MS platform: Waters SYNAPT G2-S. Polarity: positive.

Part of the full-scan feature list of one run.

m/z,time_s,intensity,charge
135.0812,25,9.7e3,-
310.2381,25,8.9e3,-
449.2122,25,8.6e3,-
667.4594,25,8.3e3,-
403.1401,25,8.2e3,-
244.1703,25,7.6e3,-
116.0615,25,6.5e3,-
763.3272,25,6.2e3,-
125.9851,25,6.2e3,-
258.1494,25,5.9e3,-
419.1946,25,5.7e3,-
787.3689,25,5.5e3,-
613.4108,25,4.6e3,-
721.3747,25,4.3e3,-
437.1959,26,2.1e4,1
453.1670,26,1.2e4,1
755.3777,26,8.0e3,-
237.1491,26,7.0e3,-
477.2513,26,6.6e3,-
214.1347,26,5.1e3,-
504.2704,26,4.1e3,-
723.3881,27,1.3e5,1
739.3805,27,3.4e4,1
475.2360,27,8.0e3,-
703.4654,27,6.2e3,-
413.1709,27,4.5e3,-
373.1891,28,4.1e5,1
331.2849,28,1.5e4,-
371.1735,28,6.7e3,-
364.2737,28,6.6e3,-
459.3017,28,5.5e3,-
257.2482,28,4.4e3,-
325.2357,28,4.1e3,-
353.2667,29,1.4e5,1
389.1634,29,5.0e4,1
369.2384,29,1.2e4,-
416.2406,29,8.1e3,-
343.3126,29,7.0e3,-
711.5742,31,5.5e3,-
731.4966,32,1.1e4,1
659.2873,32,7.0e3,-
654.3325,32,5.3e3,-
367.2820,32,4.9e3,-
359.3162,33,4.6e4,1
285.2800,33,8.7e3,-
300.2974,33,6.8e3,-
429.2803,33,6.6e3,-
378.2896,33,5.9e3,2
461.2792,33,2.6e3,-
241.1583,34,2.7e3,-
771.5774,35,3.4e3,-
249.2579,35,3.0e3,-
381.2981,36,2.6e5,1
443.2678,36,4.0e4,1
739.6058,36,7.9e3,1
342.1753,36,3.0e3,-
397.2715,37,2.9e4,1
800.6096,37,3.4e3,-
487.2715,37,2.7e3,-
775.4857,37,2.4e3,-
697.4371,37,2.3e3,-
324.2298,38,3.6e3,-
286.2795,38,3.2e3,-
593.4248,38,3.2e3,-
443.2232,40,3.0e3,-
565.3892,40,2.8e3,-
539.3952,40,2.7e3,-
399.2741,41,4.6e3,-
339.3461,41,2.5e3,-
341.1786,41,2.4e3,-
364.1949,41,2.4e3,-
799.6053,43,6.1e3,-
395.1956,43,2.6e3,-
344.3001,43,2.5e3,-
471.2901,44,2.9e3,-
663.4544,44,2.7e3,-
719.4225,46,3.2e3,-
531.4053,46,3.0e3,-
362.1088,46,2.3e3,-
330.1803,47,2.2e3,-
419.3741,48,2.1e3,-
529.4087,50,3.0e3,-
654.6034,50,1.9e3,-
754.5510,51,2.4e3,-
255.1050,51,2.3e3,-
342.1736,52,3.0e3,-
327.2296,52,2.9e3,-
133.9285,52,2.2e3,-
539.3532,53,3.3e3,-
535.3353,53,2.6e3,-
327.2189,54,3.2e3,-
539.9136,54,2.3e3,-
400.2555,54,2.3e3,-
497.3109,54,2.2e3,-
132.9823,55,3.2e3,-
162.9700,55,2.6e3,-
361.3676,55,2.4e3,-
351.2524,55,2.1e3,-
752.0756,55,2.1e3,-
491.2094,55,1.9e3,-
517.3700,56,2.7e3,-
553.3873,57,5.5e3,-
524.3613,57,2.4e3,-
667.4255,59,2.4e3,-
359.2438,59,2.4e3,-
494.5667,59,2.3e3,-
245.1395,59,2.2e3,-
471.2930,60,2.6e3,-
637.4055,60,2.5e3,-
440.1562,60,2.3e3,-
685.4637,60,2.2e3,-
141.0036,60,2.0e3,-
258.2444,62,2.6e3,-
519.4068,63,2.5e3,-
714.5393,63,2.4e3,-
115.9651,63,2.0e3,-
620.1603,64,2.0e3,-
577.5190,65,2.3e3,-
413.3250,65,2.1e3,-
565.3910,66,3.3e3,-
553.3918,66,3.3e3,-
143.9604,66,2.1e3,-
456.3173,66,1.9e3,-
480.4265,68,2.0e3,-
421.3269,69,2.8e3,-
425.3721,69,2.6e3,-
482.2919,69,2.0e3,-
429.1857,71,3.0e3,-
195.0887,71,2.7e3,-
342.1745,71,2.5e3,-
343.2233,71,2.4e3,-
461.2234,71,2.3e3,-
414.2158,71,2.2e3,-
565.3456,72,3.4e3,-
471.2884,72,3.0e3,-
269.1373,72,2.2e3,-
767.3479,72,2.1e3,-
383.2135,73,3.7e3,-
539.3526,73,3.6e3,-
362.1091,73,2.6e3,-
404.1198,73,2.4e3,-
395.2780,73,2.4e3,-
384.2198,73,2.4e3,-
311.2577,73,2.3e3,-
385.3468,73,2.3e3,-
339.2900,73,2.2e3,-
638.9706,73,2.1e3,-
656.5328,73,2.0e3,-
529.3504,73,1.9e3,-
627.4780,74,3.0e3,-
465.3758,74,2.3e3,-
612.5054,75,2.7e3,-
162.1008,75,2.5e3,-
597.2326,75,2.3e3,-
554.3753,78,3.8e3,-
524.3613,78,2.6e3,-
423.2001,78,2.3e3,-
621.4256,78,2.2e3,-
364.1946,78,2.1e3,-
253.1430,79,2.2e3,-
363.3117,79,2.2e3,-
353.1770,80,2.2e3,-
721.4782,80,2.0e3,-
666.4000,81,2.0e3,-
383.3159,82,4.7e3,-
397.2039,82,2.4e3,-
495.3403,82,2.1e3,-
529.4081,83,2.7e3,-
429.1861,83,2.3e3,-
459.3042,84,2.6e3,-
439.3569,84,2.5e3,-
495.3075,84,2.2e3,-
408.1297,84,2.0e3,-
554.3779,85,3.9e3,-
365.2056,85,3.9e3,-
315.1615,85,3.0e3,-
752.0755,85,2.3e3,-
489.3987,85,1.9e3,-
114.0922,85,1.8e3,-
327.2239,87,5.5e3,-
482.4057,87,2.1e3,-
519.4062,88,2.9e3,-
1078.8186,88,2.2e3,-
353.3036,88,2.0e3,-
552.5067,88,1.9e3,-
325.1838,89,2.7e3,-
529.3461,89,1.9e3,-
368.2041,90,3.2e3,-
351.2521,91,2.4e3,-
339.2883,91,2.2e3,-
342.1840,92,3.5e3,-
115.9649,92,2.5e3,-
285.1743,92,2.2e3,-
269.1376,92,2.2e3,-
492.8623,92,1.9e3,-
431.2312,93,2.9e3,-
385.2059,93,2.3e3,-
468.3884,93,2.0e3,-
465.2354,94,2.8e3,-
665.5127,94,2.5e3,-
669.6218,94,2.2e3,-
593.4246,96,4.0e3,-
521.2447,96,2.0e3,-
351.1815,97,2.5e3,-
385.3472,97,2.1e3,-
413.3252,97,1.8e3,-
149.9617,97,1.7e3,-
236.8347,98,2.7e3,-
517.3698,98,2.4e3,-
468.8766,98,1.9e3,-
860.6105,98,1.7e3,-
453.3716,99,2.6e3,-
143.9600,99,2.5e3,-
384.2199,99,2.4e3,-
638.9706,99,1.8e3,-
637.4062,100,3.0e3,-
368.2052,100,2.6e3,-
495.3095,100,2.4e3,-
279.1613,100,2.1e3,-
363.3113,100,1.9e3,-
667.4890,101,4.9e3,-
409.2349,101,3.4e3,-
390.2137,101,2.3e3,-
429.1868,101,2.3e3,-
409.1339,101,2.1e3,-
231.2117,101,1.8e3,-
327.2303,102,3.2e3,-
340.1717,102,2.6e3,-
285.2435,102,2.2e3,-
685.4646,102,2.1e3,-
457.3513,102,1.9e3,-
364.1954,106,2.4e3,-
370.4326,106,2.3e3,-
621.4234,107,2.2e3,-
767.3471,107,2.0e3,-
468.3901,108,2.1e3,-
304.9053,108,1.8e3,-
754.5514,109,2.5e3,-
343.2234,109,2.2e3,-
365.2064,110,4.0e3,-
663.4562,110,2.5e3,-
655.9974,112,2.5e3,-
245.1392,112,2.4e3,-
325.1838,112,2.3e3,-
497.3109,115,2.1e3,-
